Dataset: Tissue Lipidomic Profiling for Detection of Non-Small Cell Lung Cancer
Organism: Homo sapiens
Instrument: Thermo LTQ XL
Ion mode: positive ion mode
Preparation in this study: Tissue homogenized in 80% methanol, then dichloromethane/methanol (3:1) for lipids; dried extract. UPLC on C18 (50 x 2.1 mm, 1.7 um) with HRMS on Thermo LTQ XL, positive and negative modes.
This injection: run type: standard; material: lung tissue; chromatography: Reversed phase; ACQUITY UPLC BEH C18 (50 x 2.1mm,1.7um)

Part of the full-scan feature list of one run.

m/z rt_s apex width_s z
625.2375 525 8.7e4 7 -
548.8479 526 1.4e5 21 -
734.5906 526 1.3e5 35 -
313.2140 526 9.8e4 6 -
723.5093 526 9.3e4 9 -
120.0559 527 1.1e5 34 -
157.1224 527 1.1e5 36 -
651.5675 527 8.2e4 7 -
788.6277 528 1.9e5 94 -
153.0659 528 1.0e5 32 -
352.2460 529 1.3e5 61 -
166.0864 529 1.1e5 21 -
195.1380 529 1.1e5 34 -
150.0662 529 1.1e5 8 -
266.1235 529 9.6e4 11 -
520.3330 530 1.3e5 21 -
723.5312 530 9.5e4 7 -
741.6343 532 1.1e5 33 -
154.0050 532 1.1e5 19 -
137.0961 532 1.0e5 22 -
414.4305 532 9.7e4 21 -
136.1122 532 9.5e4 14 -
322.3187 532 8.9e4 6 -
492.4777 533 1.9e5 9 -
682.4869 533 1.2e5 58 -
735.6603 534 3.4e5 134 -
406.3011 534 1.2e5 41 -
744.5611 534 7.4e4 9 -
449.1177 535 1.0e5 38 -
379.3015 535 9.8e4 12 -
537.1668 535 9.8e4 9 -
183.0917 535 9.5e4 15 -
425.3052 535 9.2e4 9 -
368.1132 535 8.6e4 8 -
406.2936 536 1.1e5 59 -
111.0921 536 1.1e5 12 -
758.2216 536 1.1e5 46 -
109.0764 536 8.6e4 19 -
270.2427 537 9.7e4 41 -
184.9856 539 1.7e5 11 -
167.1067 539 1.2e5 15 -
570.4579 539 1.0e5 8 -
304.0244 539 1.0e5 12 -
197.0372 539 9.8e4 20 -
163.1329 539 9.6e4 6 -
332.2198 539 9.2e4 7 -
150.1026 540 1.2e5 24 -
173.0922 540 1.1e5 11 -
168.1019 540 1.1e5 18 -
110.0717 540 1.0e5 44 -
239.0891 540 9.7e4 22 -
360.1330 540 8.5e4 7 -
658.4116 541 1.5e5 95 -
137.0823 541 9.5e4 14 -
806.5834 541 9.4e4 46 -
128.0708 541 7.5e4 11 -
266.0134 542 1.2e5 6 -
389.1233 542 1.1e5 20 -
327.2015 542 8.9e4 19 -
736.5424 542 8.8e4 18 -
762.6154 543 1.0e5 16 -
409.3120 543 7.8e4 8 -
127.0391 545 1.4e5 48 -
173.0810 545 1.3e5 19 -
436.3410 545 1.2e5 34 -
361.3658 545 9.6e4 31 -
115.0869 545 8.4e4 8 -
429.3884 546 1.8e5 114 -
186.1853 546 1.2e5 56 -
131.1625 546 1.0e5 16 -
371.3156 546 1.0e5 24 -
220.1057 546 9.6e4 29 -
651.5672 547 1.0e5 14 -
625.2372 547 1.0e5 14 -
600.4684 547 9.5e4 12 -
775.6242 548 1.3e5 42 -
425.0606 548 1.1e5 14 -
394.3527 548 1.0e5 24 -
805.5795 549 2.1e5 60 -
200.1645 549 1.4e5 26 -
175.0978 549 1.0e5 14 -
322.3186 549 9.9e4 12 -
467.1941 549 8.7e4 9 -
172.1696 550 1.2e5 19 -
304.0244 550 1.1e5 35 -
496.4208 550 1.1e5 16 -
538.5198 552 1.2e5 8 -
116.0822 552 1.1e5 28 -
155.0815 552 9.9e4 13 -
313.2140 552 8.7e4 13 -
163.1328 552 8.4e4 14 -
121.1181 552 7.6e4 14 -
429.3405 553 1.2e5 25 -
424.2822 553 9.7e4 8 -
242.2841 553 9.6e4 12 -
169.0971 553 7.8e4 13 -
164.0819 554 1.6e5 40 -
153.1022 554 9.4e4 42 -
320.2878 554 8.1e4 16 -
780.6633 555 1.8e5 108 -
